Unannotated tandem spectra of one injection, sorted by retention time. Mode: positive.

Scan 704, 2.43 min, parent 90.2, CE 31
strong (>30%): 72.1 61.6 62.2
medium (5-30%): 73.1

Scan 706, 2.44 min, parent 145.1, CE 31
strong (>30%): 85.1 127.1
medium (5-30%): 86.1
weak (<5%): 103.1

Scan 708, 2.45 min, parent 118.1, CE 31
strong (>30%): 72.1

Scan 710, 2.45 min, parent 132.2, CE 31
strong (>30%): 86.1

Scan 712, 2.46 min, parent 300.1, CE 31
strong (>30%): 283.1

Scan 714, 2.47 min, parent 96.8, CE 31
strong (>30%): 69.2 79.2
medium (5-30%): 55.2 68.2 70.1

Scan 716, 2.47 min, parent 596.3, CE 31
strong (>30%): 460.6 501.8 487.9 502.5
medium (5-30%): 452.4 525.8 527.2 492.9 526.4 543.2

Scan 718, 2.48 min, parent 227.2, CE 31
strong (>30%): 209.1
medium (5-30%): 100.1

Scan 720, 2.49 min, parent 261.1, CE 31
strong (>30%): 132.1
medium (5-30%): 86.1 244.1 243.0 198.2

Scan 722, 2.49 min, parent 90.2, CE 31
strong (>30%): 72.1 62.2
medium (5-30%): 61.5

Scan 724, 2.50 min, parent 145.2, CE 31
strong (>30%): 85.1 127.1
medium (5-30%): 86.1
weak (<5%): 103.2

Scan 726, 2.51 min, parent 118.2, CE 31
strong (>30%): 72.2

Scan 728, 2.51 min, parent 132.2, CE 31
strong (>30%): 86.1

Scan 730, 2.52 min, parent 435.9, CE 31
strong (>30%): 423.9
medium (5-30%): 343.0 421.4 356.8 203.1 417.9 352.0 365.8 409.1 412.3

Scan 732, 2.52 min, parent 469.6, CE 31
strong (>30%): 448.9 457.7
medium (5-30%): 189.0 402.4 416.4 446.3
weak (<5%): 161.2

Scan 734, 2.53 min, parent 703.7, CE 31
strong (>30%): 552.0 694.5 638.0 647.1 629.1 609.6 695.1
medium (5-30%): 686.2 685.5 317.2

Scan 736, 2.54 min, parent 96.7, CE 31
strong (>30%): 69.1 79.2
medium (5-30%): 55.1 67.9
weak (<5%): 78.2

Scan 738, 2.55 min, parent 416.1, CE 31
strong (>30%): 399.1
weak (<5%): 343.1

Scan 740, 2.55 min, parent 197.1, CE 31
strong (>30%): 179.1
medium (5-30%): 178.2 151.1 169.2
weak (<5%): 124.1 164.0

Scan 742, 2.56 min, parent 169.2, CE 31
strong (>30%): 151.1
weak (<5%): 152.1

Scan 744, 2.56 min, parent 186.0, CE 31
strong (>30%): 110.1
medium (5-30%): 167.1 111.1 168.1

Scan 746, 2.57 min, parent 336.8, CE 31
strong (>30%): 295.1 319.2 290.2 291.2
medium (5-30%): 318.3 309.2 292.2 278.2 320.1 294.2

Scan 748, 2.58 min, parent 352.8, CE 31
strong (>30%): 311.1 294.1
medium (5-30%): 214.1 216.1 162.1 335.2 202.1 215.0 217.1 334.2

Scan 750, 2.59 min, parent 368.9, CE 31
strong (>30%): 185.1 338.3 341.3 339.3
medium (5-30%): 340.3 351.3 323.3 352.5 324.2 350.0

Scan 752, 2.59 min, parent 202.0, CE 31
strong (>30%): 143.2 159.1 184.1 183.1
medium (5-30%): 156.1 185.2 160.1 142.2 155.3 129.1

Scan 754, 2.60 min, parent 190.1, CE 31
strong (>30%): 172.0
medium (5-30%): 190.0 173.0 144.1

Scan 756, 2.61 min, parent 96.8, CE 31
strong (>30%): 55.2 69.1 79.2
medium (5-30%): 67.3 68.1 70.3

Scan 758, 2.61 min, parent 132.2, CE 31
strong (>30%): 86.1

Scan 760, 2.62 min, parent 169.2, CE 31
strong (>30%): 151.2
medium (5-30%): 150.1

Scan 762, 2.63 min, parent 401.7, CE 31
strong (>30%): 384.2 383.1 315.3 356.2 393.2 381.0 343.1 358.3
medium (5-30%): 359.3 373.3

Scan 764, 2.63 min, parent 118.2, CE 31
strong (>30%): 72.1

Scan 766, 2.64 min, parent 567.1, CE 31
strong (>30%): 511.6
medium (5-30%): 515.8 558.0 177.1 333.3 205.1 511.0
weak (<5%): 507.2

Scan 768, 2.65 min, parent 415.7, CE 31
strong (>30%): 356.2 398.1 397.2 355.2
medium (5-30%): 399.2 385.1 406.0 403.1 386.1 407.2

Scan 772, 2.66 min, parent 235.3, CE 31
strong (>30%): 86.1
weak (<5%): 87.1

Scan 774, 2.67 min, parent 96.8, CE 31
strong (>30%): 69.1 79.2 67.0 96.9
medium (5-30%): 55.2 56.1

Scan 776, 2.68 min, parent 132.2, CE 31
strong (>30%): 86.1

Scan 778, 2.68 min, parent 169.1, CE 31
strong (>30%): 151.1 150.2

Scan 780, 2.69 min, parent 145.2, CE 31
strong (>30%): 85.1 127.1
medium (5-30%): 86.1
weak (<5%): 103.2

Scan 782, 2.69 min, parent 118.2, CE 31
strong (>30%): 72.1

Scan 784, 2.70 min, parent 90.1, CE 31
strong (>30%): 72.1 62.0
medium (5-30%): 61.2

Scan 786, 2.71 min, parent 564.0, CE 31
strong (>30%): 510.9 505.0 468.0 462.1 425.4 312.3 502.6 539.0 552.1 543.9

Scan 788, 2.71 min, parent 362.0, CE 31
strong (>30%): 344.2

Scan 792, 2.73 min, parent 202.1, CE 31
strong (>30%): 156.1
medium (5-30%): 155.1 185.0 157.0
weak (<5%): 154.0

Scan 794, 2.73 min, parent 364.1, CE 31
strong (>30%): 346.1 345.2

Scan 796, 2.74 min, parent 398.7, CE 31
strong (>30%): 352.1 381.2 354.1 380.4 246.0 382.3 339.2
medium (5-30%): 307.2 326.0 377.9

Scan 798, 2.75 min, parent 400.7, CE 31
strong (>30%): 200.0 202.1
medium (5-30%): 201.1 154.1 382.0 156.0 383.2 286.1 341.3
weak (<5%): 316.1

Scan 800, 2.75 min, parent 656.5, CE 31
strong (>30%): 644.8
medium (5-30%): 595.6 643.1 623.7 643.9 245.1
weak (<5%): 647.3 563.2 630.4 647.9

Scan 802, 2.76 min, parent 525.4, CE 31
strong (>30%): 483.9 511.5 514.8
medium (5-30%): 245.2 515.8 427.4 476.5 217.2 244.5 319.3

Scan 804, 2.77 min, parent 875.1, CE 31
strong (>30%): 823.1 862.9 664.2 793.3 830.5 817.1
medium (5-30%): 836.4 853.2 824.1 829.2

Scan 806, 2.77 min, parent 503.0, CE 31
strong (>30%): 447.4 451.9
medium (5-30%): 205.1 177.1 333.1 494.1
weak (<5%): 449.3

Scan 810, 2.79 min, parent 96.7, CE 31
strong (>30%): 79.0 69.1 55.2
medium (5-30%): 75.2 68.2

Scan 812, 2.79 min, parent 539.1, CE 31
strong (>30%): 377.2

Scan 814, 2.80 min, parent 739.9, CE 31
strong (>30%): 674.3 645.0 681.7 670.0 644.3 235.2
medium (5-30%): 687.3 664.1 263.1 720.8

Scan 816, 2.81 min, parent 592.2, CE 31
strong (>30%): 483.9 511.5 263.1
medium (5-30%): 235.2 426.2 448.5 513.1 449.3 504.1 569.2

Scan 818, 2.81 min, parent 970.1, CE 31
strong (>30%): 944.2 926.0 929.7 940.1
medium (5-30%): 957.5 943.4 959.7 936.6 947.4 940.9

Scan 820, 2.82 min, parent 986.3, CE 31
strong (>30%): 966.3 934.1 898.5 974.2 967.2
medium (5-30%): 928.4 934.9 664.2 940.0 892.7

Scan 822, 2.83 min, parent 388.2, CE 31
strong (>30%): 371.2

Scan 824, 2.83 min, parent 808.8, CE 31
strong (>30%): 786.8 798.3 783.7
medium (5-30%): 774.9 789.3 796.8 780.9 794.8 776.4 795.6

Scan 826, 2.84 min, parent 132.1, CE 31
strong (>30%): 86.1

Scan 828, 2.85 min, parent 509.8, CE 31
strong (>30%): 454.4 458.8
medium (5-30%): 177.1 205.1 333.1 501.0 449.3
weak (<5%): 493.2 450.1

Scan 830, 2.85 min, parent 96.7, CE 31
strong (>30%): 69.1 79.2 55.2
medium (5-30%): 68.2
weak (<5%): 63.2 81.9

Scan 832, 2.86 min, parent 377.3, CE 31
strong (>30%): 243.1
medium (5-30%): 359.2 244.1

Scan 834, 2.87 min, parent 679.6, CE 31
strong (>30%): 605.4 606.1
medium (5-30%): 667.7 568.6 599.5 611.3 633.7 333.0 549.7 569.3

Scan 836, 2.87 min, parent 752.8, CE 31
strong (>30%): 739.1 709.5 674.2 717.6 742.3 721.8 740.3 735.3 700.9 733.3

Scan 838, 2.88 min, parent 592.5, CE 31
strong (>30%): 559.4 583.5
medium (5-30%): 579.1 531.3 245.0 483.8 563.2 217.1 526.8 416.2

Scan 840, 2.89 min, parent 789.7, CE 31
strong (>30%): 777.9 707.9
medium (5-30%): 743.7 744.9 708.7 751.1 674.2 702.1 725.2 691.2

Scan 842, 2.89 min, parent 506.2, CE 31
strong (>30%): 450.9 455.5
medium (5-30%): 205.0 177.1 333.0
weak (<5%): 449.3 495.2 488.5 454.9 334.1

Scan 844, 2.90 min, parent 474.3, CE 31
strong (>30%): 419.8 346.2
medium (5-30%): 337.6 447.4 463.5 451.6 268.2 416.2 245.2
weak (<5%): 338.4

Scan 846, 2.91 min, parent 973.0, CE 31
strong (>30%): 946.6 943.1 932.7 950.4 947.4 960.5 929.3
medium (5-30%): 939.6 925.4 931.9

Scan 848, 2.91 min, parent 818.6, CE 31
strong (>30%): 768.4 644.7 793.6 755.4
medium (5-30%): 764.3 681.6 478.2 736.7 559.1 763.5

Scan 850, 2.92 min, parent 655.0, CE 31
strong (>30%): 644.8
medium (5-30%): 511.5 483.8 611.3 478.3 577.2 630.2 559.3 567.0 595.5

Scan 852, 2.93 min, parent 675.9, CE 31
strong (>30%): 559.4 610.2 596.2 235.2 263.1 664.0
medium (5-30%): 605.8 650.9 601.6 578.3

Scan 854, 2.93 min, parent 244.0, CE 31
strong (>30%): 198.1
medium (5-30%): 226.9

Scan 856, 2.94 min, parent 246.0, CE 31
strong (>30%): 200.0
medium (5-30%): 199.3 229.0 201.0

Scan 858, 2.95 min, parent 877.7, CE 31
strong (>30%): 726.7 791.8 824.7 693.2 726.1 665.7 832.7 518.2 840.8 693.9

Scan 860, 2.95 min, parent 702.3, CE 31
strong (>30%): 665.2 666.2
medium (5-30%): 682.2 684.0 518.1 649.6 693.3 664.3 667.2 641.6

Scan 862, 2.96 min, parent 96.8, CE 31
strong (>30%): 79.2 69.1 55.1
medium (5-30%): 86.0

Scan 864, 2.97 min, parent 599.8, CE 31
strong (>30%): 568.8 590.6
medium (5-30%): 586.3 245.1 538.3 533.9 539.0 563.2 585.7 416.2

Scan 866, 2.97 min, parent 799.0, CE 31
strong (>30%): 787.1 717.3
medium (5-30%): 752.9 760.3 754.2 755.0 691.3 711.6 674.2 563.2

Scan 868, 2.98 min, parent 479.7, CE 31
strong (>30%): 426.8 346.2
medium (5-30%): 337.7 346.8 454.4 458.8 416.1 469.1 449.3 268.2

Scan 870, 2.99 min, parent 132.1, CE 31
strong (>30%): 86.2

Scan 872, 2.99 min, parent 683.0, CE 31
strong (>30%): 568.6 605.7 235.3 263.0 617.5 616.9
medium (5-30%): 612.8 660.1 673.4 611.3

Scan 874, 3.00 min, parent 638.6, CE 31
strong (>30%): 564.1 600.9
medium (5-30%): 606.5 596.0 591.3 569.1 592.0 558.3 529.1 609.3

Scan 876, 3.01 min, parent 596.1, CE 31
strong (>30%): 564.0 586.9 582.6 534.9
medium (5-30%): 245.0 562.9 416.2 530.5 558.1 217.2

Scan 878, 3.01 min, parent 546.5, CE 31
strong (>30%): 426.7 495.6 263.1 426.1 235.2 449.3 504.0 512.8
medium (5-30%): 434.9 458.8

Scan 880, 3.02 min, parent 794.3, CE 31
strong (>30%): 782.5 712.7 755.7
medium (5-30%): 674.3 707.0 748.3 749.5 691.2 776.4 563.2

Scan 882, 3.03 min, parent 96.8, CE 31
strong (>30%): 69.1 79.1 55.0
medium (5-30%): 81.2 79.7

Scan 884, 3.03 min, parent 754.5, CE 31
strong (>30%): 704.2 559.2 708.1 670.1 560.0
medium (5-30%): 577.2 596.1 738.9 699.7 740.9

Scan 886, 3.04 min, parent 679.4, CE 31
strong (>30%): 600.9 564.3 235.1 263.1 613.5 563.7 609.2 606.7 668.3
medium (5-30%): 449.1

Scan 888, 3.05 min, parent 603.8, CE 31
strong (>30%): 559.4 590.3
medium (5-30%): 592.5 577.1 531.3 588.2 595.9 532.3 563.5 488.6

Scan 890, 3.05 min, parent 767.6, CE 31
strong (>30%): 755.4 644.7 756.2 736.4 674.2 756.9
medium (5-30%): 570.4 687.4 670.0 520.8

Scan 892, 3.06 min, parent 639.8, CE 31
strong (>30%): 570.5 595.4 520.8 614.9 511.6 483.8 627.8
medium (5-30%): 521.6 552.6 562.0

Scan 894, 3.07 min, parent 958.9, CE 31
strong (>30%): 920.1 898.5 942.6 915.6 888.8 920.9 945.9 931.7 763.3 664.2

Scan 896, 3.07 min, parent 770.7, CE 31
strong (>30%): 726.6 693.3
medium (5-30%): 716.9 693.9 608.4 724.2 717.7 725.9 720.2 699.1

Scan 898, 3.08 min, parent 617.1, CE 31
strong (>30%): 304.8 608.3
medium (5-30%): 609.4 593.9 591.4 395.2 569.5 587.1
weak (<5%): 568.8 412.3

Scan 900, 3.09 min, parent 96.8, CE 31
strong (>30%): 69.1 79.0
medium (5-30%): 55.2 67.1

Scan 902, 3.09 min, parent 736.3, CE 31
strong (>30%): 717.4 568.6 682.7 679.3 377.2
medium (5-30%): 476.2 711.3 605.4 611.4 431.2

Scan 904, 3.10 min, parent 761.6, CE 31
strong (>30%): 711.4 568.7 717.4
medium (5-30%): 679.1 577.1 478.2 559.1 748.3 560.2 605.6

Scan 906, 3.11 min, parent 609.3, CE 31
strong (>30%): 568.6 599.4 595.3 569.3
medium (5-30%): 538.3 577.2 559.2 600.2 565.8 478.2

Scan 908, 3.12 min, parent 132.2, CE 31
strong (>30%): 86.1

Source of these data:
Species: Rattus norvegicus
MS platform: Thermo Q Exactive Orbitrap
Sample: method: positive mode, reversed phase C18-PFP; material: brain tissue; chromatography: Reversed phase; ACE Excel 2 C18-PFP (100 x 2.1mm, 2um)
Study: Cocaine administration and withdrawal
